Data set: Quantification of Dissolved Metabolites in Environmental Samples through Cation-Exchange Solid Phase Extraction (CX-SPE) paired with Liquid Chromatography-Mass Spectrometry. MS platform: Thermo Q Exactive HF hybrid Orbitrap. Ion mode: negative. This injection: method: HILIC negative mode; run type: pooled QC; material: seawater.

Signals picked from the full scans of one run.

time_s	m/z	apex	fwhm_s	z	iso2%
89	287.093	6.0e4	8	-	-
89	303.071	5.9e4	5	-	-
89	331.120	4.3e4	6	-	-
90	281.151	2.5e5	8	-	-
90	224.093	2.5e5	8	-	-
90	187.133	2.0e5	7	-	-
90	275.093	1.1e5	9	-	-
90	289.055	8.7e4	5	-	-
90	247.062	8.4e4	5	-	-
90	275.130	7.2e4	10	-	-
90	221.046	6.8e4	6	-	-
90	313.109	6.4e4	7	-	-
90	303.161	5.3e4	6	-	-
90	119.034	5.2e4	12	-	-
91	144.056	2.6e5	11	-	-
91	96.056	2.6e5	11	-	-
91	172.062	2.4e5	28	-	-
91	162.067	2.3e5	24	-	-
91	89.014	2.1e5	8	-	-
91	161.083	1.9e5	6	-	-
91	174.078	1.7e5	7	-	-
91	225.090	1.7e5	3	-	-
91	210.079	1.3e5	8	-	-
91	297.078	1.3e5	6	-	-
91	183.067	1.2e5	7	-	-
91	251.108	1.2e5	5	-	-
91	188.094	1.1e5	7	-	-
91	158.072	1.1e5	4	-	-
91	158.047	9.7e4	7	-	-
91	119.024	9.2e4	8	-	-
91	267.103	8.6e4	5	-	-
91	337.332	7.8e4	9	-	-
92	97.040	2.4e5	6	-	-
92	67.029	2.1e5	13	-	-
92	207.066	1.5e5	6	-	-
92	84.008	1.4e5	38	-	-
92	279.104	1.2e5	7	-	-
92	160.062	1.2e5	9	-	-
92	202.074	1.2e5	5	-	-
92	135.056	1.1e5	10	-	-
93	210.023	3.2e5	6	-	-
93	213.150	2.7e5	9	-	-
93	196.025	2.6e5	8	-	-
93	80.011	2.3e5	197	-	-
93	123.067	1.9e5	23	-	-
93	184.062	1.6e5	11	-	-
93	239.140	1.5e5	85	-	-
93	285.114	1.1e5	8	-	-
93	164.035	9.2e4	7	-	-
94	209.097	3.1e5	7	-	-
94	257.119	2.6e5	8	-	-
94	193.050	2.4e5	9	-	-
94	217.087	2.4e5	6	-	-
94	308.027	2.2e5	6	-	-
94	243.103	1.8e5	10	-	-
94	191.108	1.7e5	9	-	-
94	251.072	1.7e5	4	-	-
94	219.067	1.7e5	12	-	-
94	303.034	1.3e5	4	-	-
94	271.098	1.1e5	7	-	-
95	259.098	2.7e5	6	-	-
95	233.082	1.9e5	17	-	-
95	91.980	1.6e5	11	-	-
95	212.236	1.6e5	11	-	-
95	63.960	1.3e5	12	-	-
96	63.961	2.6e5	9	-	-
96	211.067	2.3e5	10	-	-
96	64.969	1.8e5	8	-	-
96	235.122	1.8e5	13	-	-
96	211.849	1.3e5	8	-	-
97	336.328	3.1e5	130	-	-
97	283.629	3.0e5	13	-	-
97	229.087	2.6e5	7	-	-
97	311.169	2.5e5	94	-	-
97	146.097	2.2e5	10	-	-
97	211.787	1.9e5	9	-	-
97	212.361	1.8e5	7	-	-
97	61.036	1.6e5	13	-	-
97	189.092	1.5e5	14	-	-
97	273.114	1.5e5	18	-	-
97	261.114	1.4e5	13	-	-
97	110.043	1.3e5	18	-	-
97	202.050	1.2e5	5	-	-
98	199.134	3.3e5	9	-	-
98	135.035	3.3e5	9	-	-
98	250.037	2.7e5	33	-	-
98	227.620	2.6e5	7	-	-
98	116.934	2.3e5	46	-	-
98	203.071	2.3e5	8	-	-
98	80.916	2.1e5	6	-	-
98	337.332	2.1e5	6	-	-
98	203.108	1.8e5	10	-	-
98	125.035	1.3e5	24	-	-
98	121.065	1.2e5	6	-	-
98	102.055	1.1e5	52	-	-
99	246.058	2.9e5	112	-	-
99	226.010	2.7e5	10	-	-
99	227.129	2.3e5	8	-	-
99	215.165	2.1e5	8	-	-
99	159.102	1.9e5	6	-	-
99	105.959	1.9e5	6	-	-
99	381.204	1.8e5	20	-	-
99	169.123	1.7e5	10	-	-
99	224.013	1.7e5	13	-	-
100	227.002	3.3e5	6	-	-
100	225.023	3.0e5	5	-	-
100	238.109	3.0e5	172	-	-
100	177.030	2.3e5	5	-	-
100	175.076	1.8e5	12	-	-
100	239.141	1.7e5	21	-	-
100	215.068	1.6e5	13	-	-
100	473.284	1.2e5	14	-	-
101	219.102	2.0e5	8	-	-
101	205.051	1.4e5	7	-	-
101	96.008	1.4e5	9	-	-
101	156.996	1.4e5	15	-	-
101	211.097	1.1e5	5	-	-
102	177.055	3.1e5	8	-	-
102	180.066	1.9e5	11	-	-
102	211.912	1.5e5	6	-	-
102	61.027	1.2e5	7	-	-
102	139.076	1.1e5	8	-	-
103	179.035	3.0e5	6	-	-
103	149.027	2.8e5	7	-	-
103	153.037	2.1e5	6	-	-
103	224.056	2.0e5	8	-	-
103	61.017	1.8e5	15	-	-
103	259.098	1.1e5	6	-	-
103	91.018	1.0e5	6	-	-
103	61.010	1.0e5	7	-	-
103	243.993	8.3e4	6	-	-
103	208.025	1.9e5	6	-	-
103	89.014	1.8e5	5	-	-
103	119.061	1.7e5	8	-	-
103	133.040	1.4e5	6	-	-
103	225.090	1.4e5	7	-	-
103	135.056	1.3e5	6	-	-
103	190.073	1.3e5	15	-	-
103	210.078	1.2e5	12	-	-
103	231.992	1.2e5	5	-	-
103	184.000	1.0e5	6	-	-
103	158.072	9.5e4	6	-	-
103	110.071	8.8e4	4	-	-
103	133.059	8.3e4	51	-	-
103	197.082	7.8e4	36	-	-
104	227.108	3.2e5	11	-	-
104	177.078	3.1e5	16	-	-
104	99.019	2.9e5	116	-	-
104	116.024	2.9e5	21	-	-
104	69.008	2.8e5	6	-	-
104	205.087	2.7e5	16	-	-
104	162.078	2.5e5	22	-	-
104	144.056	2.4e5	8	-	-
104	251.072	2.4e5	8	-	-
104	121.040	2.4e5	9	-	-
104	76.987	2.4e5	6	-	-
104	191.071	2.4e5	12	-	-
104	97.040	2.4e5	6	-	-
104	198.079	2.3e5	16	-	-
104	149.046	2.3e5	17	-	-
104	134.072	2.3e5	23	-	-
104	167.053	2.2e5	18	-	-
104	174.078	2.1e5	4	-	-
104	104.024	1.9e5	6	-	-
104	202.074	1.6e5	12	-	-
104	114.019	1.6e5	7	-	-
104	160.051	1.6e5	8	-	-
104	84.019	1.5e5	7	-	-
104	74.024	1.5e5	23	-	-
104	119.024	1.4e5	11	-	-
104	200.094	1.4e5	5	-	-
104	173.046	1.4e5	10	-	-
104	109.051	1.3e5	7	-	-
104	160.062	1.3e5	14	-	-
104	146.035	1.3e5	6	-	-
104	188.093	1.2e5	6	-	-
104	76.003	1.2e5	6	-	-
104	227.071	1.2e5	5	-	-
104	189.055	1.1e5	6	-	-
104	183.067	1.1e5	16	-	-
104	197.028	1.0e5	4	-	-
104	148.062	9.9e4	12	-	-
104	158.047	9.9e4	6	-	-
104	164.083	9.7e4	6	-	-
104	117.019	9.5e4	5	-	-
104	134.059	9.1e4	6	-	-
104	195.102	8.9e4	12	-	-
104	199.073	8.8e4	10	-	-
104	142.040	8.5e4	12	-	-
104	156.066	8.5e4	8	-	-
104	200.057	5.4e4	11	-	-
105	168.103	1.6e5	6	-	-
105	155.107	1.1e5	10	-	-
105	103.039	7.4e4	5	-	-
106	242.176	3.2e5	17	-	-
106	278.849	8.7e4	5	-	-
106	164.046	7.7e4	7	-	-
106	201.149	7.6e4	5	-	-
106	139.051	6.7e4	44	-	-
106	151.051	6.1e4	6	-	-
106	164.071	4.8e4	14	-	-
107	225.056	2.3e5	11	-	-
107	223.062	9.0e4	5	-	-
107	61.010	7.1e4	8	-	-
107	167.107	6.5e4	14	-	-
107	192.103	5.7e4	6	-	-
107	148.076	5.7e4	6	-	-
107	144.975	5.6e4	10	-	-
107	420.172	4.4e4	7	-	-
107	267.124	3.9e4	6	-	-
108	151.039	1.4e5	6	-	-
108	109.999	1.3e5	6	-	-
108	112.998	1.2e5	12	-	-
108	196.171	8.4e4	10	-	-
108	141.055	6.4e4	23	-	-
108	243.071	5.7e4	5	-	-
108	170.118	4.8e4	11	-	-
109	213.113	1.2e5	10	-	-
109	170.028	1.1e5	13	-	-
109	191.035	1.0e5	7	-	-
109	239.035	9.8e4	8	-	-
109	295.119	4.9e4	11	-	-
109	180.103	4.5e4	11	-	-
109	212.006	4.1e4	4	-	-
110	118.029	2.1e5	6	-	-
110	161.060	8.4e4	20	-	-
110	182.991	6.8e4	7	-	-
110	170.082	4.5e4	10	-	-
110	421.170	4.0e4	9	-	-
111	213.015	3.2e5	7	-	-
111	180.030	1.3e5	14	-	-
111	242.013	1.1e5	6	-	-
111	187.040	9.1e4	8	-	-
111	108.039	7.9e4	13	-	-
111	145.123	7.2e4	8	-	-
111	230.105	7.0e4	11	-	-
112	232.968	2.7e5	7	-	-
112	234.965	1.0e5	6	-	-
112	237.090	7.7e4	28	-	-
112	121.059	6.2e4	9	-	-
112	214.145	5.5e4	6	-	-
112	229.108	4.2e4	9	-	-
112	255.088	4.0e4	9	-	-
113	152.035	3.1e5	7	-	-
113	207.012	1.9e5	6	-	-
113	182.046	1.1e5	11	-	-
113	165.030	1.0e5	8	-	-
113	227.057	6.3e4	13	-	-
113	197.986	5.1e4	9	-	-
114	311.035	2.1e5	7	-	-
114	185.065	2.0e5	6	-	-
114	179.071	1.8e5	9	-	-
114	189.030	1.7e5	8	-	-
114	189.023	9.3e4	6	-	-
114	300.171	7.8e4	13	-	-
114	188.939	6.4e4	13	-	-
114	243.088	6.2e4	12	-	-
114	225.008	5.4e4	6	-	-
114	136.991	5.1e4	6	-	-
114	339.905	4.7e4	11	-	-
114	241.072	4.5e4	10	-	-
115	171.048	2.9e5	6	1	-
115	205.036	1.8e5	6	-	-
115	141.091	8.5e4	16	-	-
115	127.058	7.2e4	5	-	-
115	235.061	4.9e4	9	-	-
115	213.964	4.3e4	4	-	-
116	172.958	3.3e5	103	-	-
116	187.134	2.8e5	7	-	-
116	228.161	1.1e5	9	-	-
116	296.143	9.4e4	10	-	-
116	173.061	4.8e4	6	-	-
117	200.986	3.2e5	7	-	-
117	211.007	1.2e5	8	-	-
117	269.083	9.7e4	8	-	-
117	122.024	7.1e4	11	-	-
117	169.834	6.3e4	17	-	-
117	221.155	5.5e4	12	-	-
117	487.307	4.5e4	6	-	-
118	154.087	1.5e5	36	-	-
118	175.097	8.5e4	8	-	-
118	188.035	6.5e4	6	-	-
118	281.161	4.7e4	6	-	-
118	271.098	3.9e4	5	-	-
118	229.018	2.1e5	18	-	-
118	146.024	2.0e5	10	-	-
118	155.071	1.6e5	8	-	-
118	182.076	8.4e4	7	-	-
118	196.065	5.3e4	7	-	-
118	178.054	4.5e4	19	-	-
118	170.101	4.4e4	13	-	-
119	237.077	2.6e5	7	-	-
119	193.050	2.2e5	6	-	-
120	410.096	2.8e5	6	1	-
120	61.115	2.7e5	10	-	-
120	200.938	1.4e5	6	-	-
120	199.734	1.4e5	5	-	-
120	198.284	1.3e5	6	-	-
120	149.024	1.2e5	7	-	-
120	651.345	1.2e5	7	-	-
120	306.076	1.0e5	7	-	-
120	61.998	9.8e4	25	-	-
120	175.040	9.0e4	8	-	-
120	61.027	8.6e4	23	-	-
120	155.035	6.8e4	20	-	-
120	326.189	5.3e4	14	-	-
121	457.076	2.7e5	5	-	-
121	421.004	2.2e5	5	-	-
121	275.059	2.1e5	5	-	-
121	174.078	1.8e5	4	-	-
121	270.027	1.7e5	7	-	-
121	306.086	1.4e5	7	-	-
121	184.062	1.4e5	23	-	-
121	216.089	1.3e5	26	-	-
121	165.078	1.2e5	8	-	-
121	260.982	1.0e5	7	-	-
121	191.094	9.3e4	21	-	-
121	189.113	8.7e4	7	-	-
121	61.010	8.7e4	9	-	-
121	388.052	8.3e4	7	-	-
121	204.089	8.1e4	9	-	-
121	210.949	6.4e4	7	-	-
121	220.976	6.1e4	4	-	-
121	61.010	5.9e4	32	-	-
121	201.089	5.4e4	14	-	-
121	209.082	4.9e4	21	-	-
121	420.171	4.2e4	13	-	-
121	94.996	4.0e4	12	-	-
122	90.009	2.8e5	6	-	-
122	129.055	2.3e5	6	-	-
122	168.030	2.1e5	6	-	-
122	372.973	1.0e5	7	-	-
122	140.968	6.6e4	5	-	-
122	167.836	5.1e4	11	-	-
123	150.049	9.0e4	8	-	-
123	179.034	6.4e4	5	-	-
124	193.018	1.2e5	6	-	-
124	139.016	7.5e4	6	-	-
124	112.040	7.5e4	14	-	-
124	147.044	5.1e4	18	-	-
125	122.035	1.9e5	4	-	-
125	514.326	6.4e4	5	-	-
125	227.604	6.3e4	5	-	-
125	139.076	6.2e4	12	-	-
125	186.113	5.2e4	5	-	-
126	171.012	2.3e5	6	-	-
126	172.991	1.2e5	6	-	-
126	181.025	1.2e5	7	-	-
126	228.034	1.1e5	6	-	-
126	451.330	9.1e4	18	-	-
126	195.071	7.4e4	5	-	-
126	125.076	6.7e4	4	-	-
126	260.130	5.8e4	12	-	-
127	226.011	2.7e5	6	-	-
127	169.066	1.6e5	5	-	-
127	133.065	1.4e5	15	-	-
127	214.145	1.2e5	6	-	-
127	164.035	1.0e5	24	-	-
127	304.066	7.9e4	6	-	-
127	150.001	5.5e4	6	-	-
127	61.005	4.5e4	6	-	-
127	145.983	3.8e4	6	-	-
128	131.071	2.7e5	6	-	-
128	358.958	9.0e4	4	-	-
128	237.026	7.9e4	5	-	-
128	212.019	7.7e4	12	-	-
128	269.970	6.3e4	6	-	-
128	169.958	6.0e4	4	-	-
128	152.022	4.2e4	4	-	-
129	185.991	2.4e5	7	-	-
129	196.007	2.1e5	5	-	-
129	396.080	9.6e4	5	-	-
129	637.329	9.1e4	5	-	-
129	195.082	8.4e4	7	-	-
129	235.062	8.0e4	13	-	-
129	152.071	7.1e4	34	-	-
129	206.082	6.5e4	13	-	-
129	137.060	6.0e4	13	-	-
129	336.402	5.5e4	5	-	-
130	151.039	2.0e5	9	-	-
130	196.025	1.2e5	7	-	-
130	158.126	3.8e4	5	-	-
130	174.108	1.8e5	7	-	-
130	187.061	1.6e5	27	-	-
130	61.027	7.5e4	12	-	-
130	136.016	6.2e4	8	-	-
130	120.045	5.7e4	9	-	-
130	254.104	4.1e4	14	-	-
131	167.997	2.5e5	6	-	-
131	152.098	1.3e5	6	-	-
131	79.029	1.0e5	9	-	-
131	100.960	9.0e4	7	-	-
131	76.987	8.8e4	10	-	-
131	115.029	7.1e4	5	-	-
131	126.030	5.0e4	12	-	-
131	229.085	4.8e4	9	-	-
131	76.003	4.7e4	5	-	-
132	149.000	1.8e5	6	-	-
132	140.071	9.3e4	26	-	-
132	84.027	6.4e4	36	-	-
